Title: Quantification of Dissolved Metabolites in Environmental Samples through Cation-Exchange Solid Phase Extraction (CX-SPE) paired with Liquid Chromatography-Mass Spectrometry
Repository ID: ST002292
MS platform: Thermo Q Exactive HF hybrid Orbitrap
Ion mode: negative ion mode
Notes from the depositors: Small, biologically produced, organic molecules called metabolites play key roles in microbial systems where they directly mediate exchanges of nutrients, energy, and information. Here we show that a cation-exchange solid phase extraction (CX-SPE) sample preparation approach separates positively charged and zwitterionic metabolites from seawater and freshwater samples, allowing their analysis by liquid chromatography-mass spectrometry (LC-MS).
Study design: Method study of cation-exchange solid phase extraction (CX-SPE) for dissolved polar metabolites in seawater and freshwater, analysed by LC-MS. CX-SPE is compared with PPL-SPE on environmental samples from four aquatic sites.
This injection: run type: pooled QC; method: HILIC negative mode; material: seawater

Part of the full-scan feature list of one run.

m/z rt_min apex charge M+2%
78.918 8.40 1.2e7 - -
142.917 8.40 1.5e6 - -
140.919 8.40 1.4e6 - -
166.054 8.42 2.2e7 - -
61.987 8.42 4.4e6 - -
107.035 8.42 3.1e6 1 -
132.056 8.42 1.9e6 1 -
121.051 8.42 1.1e6 - -
171.067 8.42 9.4e5 1 -
131.036 8.42 8.7e5 - -
145.051 8.42 8.1e5 1 -
133.051 8.42 7.8e5 - -
118.040 8.42 7.6e5 - -
157.051 8.42 7.6e5 - -
130.040 8.42 6.9e5 - -
120.056 8.42 6.8e5 - -
146.072 8.42 6.4e5 - -
90.009 8.42 5.0e5 - -
105.045 8.42 5.0e5 - -
147.067 8.42 5.0e5 - -
134.035 8.42 4.9e5 - -
148.051 8.42 4.9e5 - -
159.067 8.42 4.9e5 - -
163.062 8.42 4.5e5 - -
175.062 8.42 3.7e5 - -
173.083 8.42 3.7e5 - -
200.094 8.42 3.5e5 - -
122.035 8.42 3.3e5 - -
186.078 8.42 3.3e5 - -
332.860 8.45 4.3e5 - -
65.013 8.51 8.0e5 - -
92.024 8.51 5.2e5 - -
61.987 8.62 2.3e6 - -
155.001 8.75 8.8e5 - -
167.997 8.82 4.9e5 - -
165.981 8.82 3.5e5 - -
61.987 8.84 2.5e6 - -
120.959 8.93 3.8e5 - -
137.986 8.95 8.7e6 1 5
61.001 8.98 3.4e5 - -
61.987 9.04 2.3e6 - -
173.957 9.09 3.6e5 - -
154.947 9.11 1.6e6 - -
172.958 9.12 3.6e6 - -
88.003 9.34 3.9e5 - -
209.934 9.36 4.0e5 1 41
132.867 9.36 3.7e5 - -
208.935 9.37 4.1e6 - -
210.932 9.37 1.6e6 - -
196.065 9.37 5.8e5 1 -
169.834 9.37 3.7e5 - -
134.894 9.37 3.4e5 - -
246.058 9.39 1.7e6 1 36
96.969 9.39 8.8e5 - -
92.927 9.39 7.3e5 - -
94.924 9.39 5.0e5 - -
98.966 9.39 3.6e5 - -
286.913 9.44 1.1e6 - -
288.910 9.44 5.5e5 - -
141.066 9.75 5.1e5 1 -
248.974 9.80 3.3e7 1 -
61.987 9.80 2.1e7 - -
107.035 9.80 6.6e6 1 -
132.056 9.80 2.9e6 1 -
121.051 9.80 2.7e6 - -
109.040 9.80 2.3e6 - -
145.051 9.80 1.9e6 1 -
82.040 9.80 1.7e6 - -
66.009 9.80 1.4e6 - -
131.036 9.80 1.4e6 - -
171.067 9.80 1.1e6 1 -
148.051 9.80 1.0e6 1 -
133.051 9.80 1.0e6 - -
163.062 9.80 1.0e6 1 -
118.040 9.80 9.7e5 - -
120.056 9.80 9.0e5 1 -
136.051 9.80 8.9e5 1 -
134.035 9.80 8.9e5 - -
157.051 9.80 8.8e5 - -
90.009 9.80 8.3e5 - -
122.035 9.80 8.2e5 - -
159.067 9.80 8.0e5 - -
175.062 9.80 6.9e5 - -
147.067 9.80 6.8e5 - -
130.040 9.80 6.8e5 1 -
179.057 9.80 6.6e5 - -
146.072 9.80 6.4e5 - -
135.067 9.80 6.1e5 - -
150.067 9.80 6.0e5 - -
105.045 9.80 5.5e5 - -
173.083 9.80 5.5e5 - -
186.078 9.80 5.3e5 - -
206.047 9.80 5.2e5 1 5
108.019 9.80 5.2e5 - -
95.024 9.80 4.8e5 - -
202.074 9.80 4.8e5 - -
200.094 9.80 4.7e5 - -
96.959 9.80 4.6e5 - -
160.062 9.80 4.6e5 - -
189.078 9.80 4.3e5 - -
162.067 9.80 4.3e5 - -
172.063 9.80 3.9e5 - -
198.079 9.80 3.7e5 - -
146.965 9.80 3.7e5 - -
108.056 9.80 3.7e5 - -
177.078 9.80 3.6e5 - -
161.046 9.80 3.5e5 - -
88.987 9.80 3.5e5 - -
72.992 9.80 3.4e5 - -
184.062 9.80 3.4e5 - -
97.040 9.80 3.4e5 - -
149.046 9.80 3.4e5 - -
91.029 9.81 1.1e6 - -
124.051 9.81 4.1e5 - -
75.008 9.81 3.9e5 - -
110.035 9.81 3.3e5 - -
135.029 9.85 5.5e5 - -
61.987 9.86 2.5e6 - -
65.013 10.03 6.0e5 - -
230.013 10.16 9.4e5 1 4
124.007 10.27 3.6e5 - -
103.039 10.29 3.4e5 - -
128.032 10.35 9.2e5 - -
95.975 10.40 5.5e5 - -
61.987 10.53 2.4e6 - -
65.013 10.55 9.6e5 - -
145.051 10.55 8.5e5 - -
92.024 10.55 6.1e5 - -
82.029 10.55 5.1e5 - -
66.009 10.55 3.8e5 - -
65.997 10.55 3.4e5 - -
122.035 10.55 3.3e5 - -
132.056 10.56 1.3e6 1 -
105.045 10.56 5.9e5 - -
130.040 10.58 5.7e5 - -
107.043 10.58 4.0e5 1 -
129.019 10.59 5.4e5 - -
61.987 10.71 2.2e6 - -
94.980 10.77 2.6e7 - -
95.979 10.77 1.4e6 - -
96.976 10.77 9.1e5 - -
76.969 10.79 3.8e6 - -
195.051 10.88 7.9e5 1 -
115.003 10.91 7.5e5 1 -
174.954 10.95 4.0e5 - -
61.987 11.16 2.2e6 - -
80.964 11.24 6.3e5 - -
172.958 11.27 5.5e6 - -
154.947 11.29 2.4e6 - -
232.925 11.29 9.1e5 - -
173.957 11.29 5.4e5 - -
190.991 11.29 4.4e5 2 -
351.042 11.53 7.6e5 1 -
165.019 11.56 2.3e6 1 -
121.029 11.56 9.0e5 1 -
121.029 11.68 5.6e5 - -
100.985 11.73 5.3e5 - -
61.987 11.89 2.2e6 - -
61.987 12.15 1.9e6 - -
229.018 12.22 3.7e5 1 -
61.987 12.63 2.0e6 - -
353.150 12.66 2.0e6 - -
147.029 12.73 3.8e5 - -
121.044 12.81 3.9e6 1 1
117.018 12.81 2.6e6 1 -
61.001 12.92 3.5e5 - -
61.987 12.96 1.8e6 - -
122.035 13.01 3.3e5 - -
96.976 13.07 5.2e5 - -
122.967 13.09 3.5e5 - -
100.985 13.15 5.3e5 - -
96.976 13.17 4.9e5 - -
103.003 13.27 3.3e5 - -
96.976 13.30 4.9e5 - -
165.019 13.40 8.8e5 1 -
228.932 13.40 5.7e5 - -
135.944 13.40 5.6e5 1 -
96.976 13.45 4.9e5 - -
162.960 13.47 5.2e5 - -
92.024 13.47 5.0e5 - -
188.939 13.53 3.6e5 - -
133.013 13.55 2.4e6 1 -
122.035 13.55 3.9e5 - -
100.985 13.57 5.4e5 - -
61.987 13.58 1.6e6 - -
61.001 13.88 3.6e5 - -
96.976 13.92 4.6e5 - -
122.967 13.98 3.7e5 - -
122.035 14.11 3.4e5 - -
135.944 14.21 5.3e5 - -
96.976 14.21 4.5e5 - -
100.985 14.23 5.6e5 - -
122.035 14.31 3.8e5 1 -
96.976 14.36 4.3e5 - -
99.989 14.43 2.2e6 - -
200.986 14.44 1.1e7 1 4
155.988 14.44 9.9e5 1 6
96.976 14.54 3.9e5 - -
96.976 14.69 4.0e5 - -
98.955 14.72 3.6e5 - -
